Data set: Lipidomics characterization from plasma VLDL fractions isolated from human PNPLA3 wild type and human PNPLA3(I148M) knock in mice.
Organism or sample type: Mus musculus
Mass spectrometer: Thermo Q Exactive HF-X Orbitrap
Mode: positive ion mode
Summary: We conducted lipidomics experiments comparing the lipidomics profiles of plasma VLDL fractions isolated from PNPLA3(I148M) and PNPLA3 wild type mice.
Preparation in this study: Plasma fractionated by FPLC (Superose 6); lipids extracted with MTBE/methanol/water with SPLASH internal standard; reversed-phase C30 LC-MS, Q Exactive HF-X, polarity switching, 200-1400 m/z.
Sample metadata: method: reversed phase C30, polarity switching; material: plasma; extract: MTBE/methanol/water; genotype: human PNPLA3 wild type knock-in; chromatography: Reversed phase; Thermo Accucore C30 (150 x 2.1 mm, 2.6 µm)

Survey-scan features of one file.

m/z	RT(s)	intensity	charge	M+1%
854.076	832	3.3e5	-	-
236.187	832	3.1e5	-	-
437.279	832	3.1e5	-	-
834.775	832	2.4e5	-	-
747.664	832	2.3e5	-	-
834.722	833	5.4e5	-	-
872.557	833	4.8e5	1	68
215.114	833	4.7e5	-	-
248.045	833	2.2e5	-	-
280.097	833	2.1e5	-	-
845.590	834	8.0e5	2	91
857.084	834	5.2e5	-	-
878.639	834	4.5e5	1	58
771.672	834	2.1e5	-	-
248.135	834	1.8e5	-	-
425.367	834	1.8e5	-	-
737.580	835	1.1e6	1	32
208.903	835	9.6e5	-	-
790.687	835	8.3e5	-	-
436.778	835	5.3e5	-	-
924.570	835	4.3e5	1	50
723.514	835	3.4e5	-	-
527.435	835	3.3e5	-	-
835.059	835	3.0e5	-	-
202.144	835	2.6e5	-	-
854.578	835	2.5e5	-	-
260.135	835	1.7e5	-	-
771.610	836	8.6e5	-	-
807.069	836	3.0e5	-	-
685.553	836	2.5e5	-	-
775.696	836	2.0e5	-	-
758.613	836	1.8e5	-	-
688.521	837	3.3e5	-	-
730.538	837	2.7e5	-	-
700.528	838	1.1e6	1	44
828.612	838	7.5e5	1	45
757.623	838	4.7e5	-	-
209.154	838	4.5e5	-	-
224.944	838	4.5e5	-	-
658.597	838	3.8e5	-	-
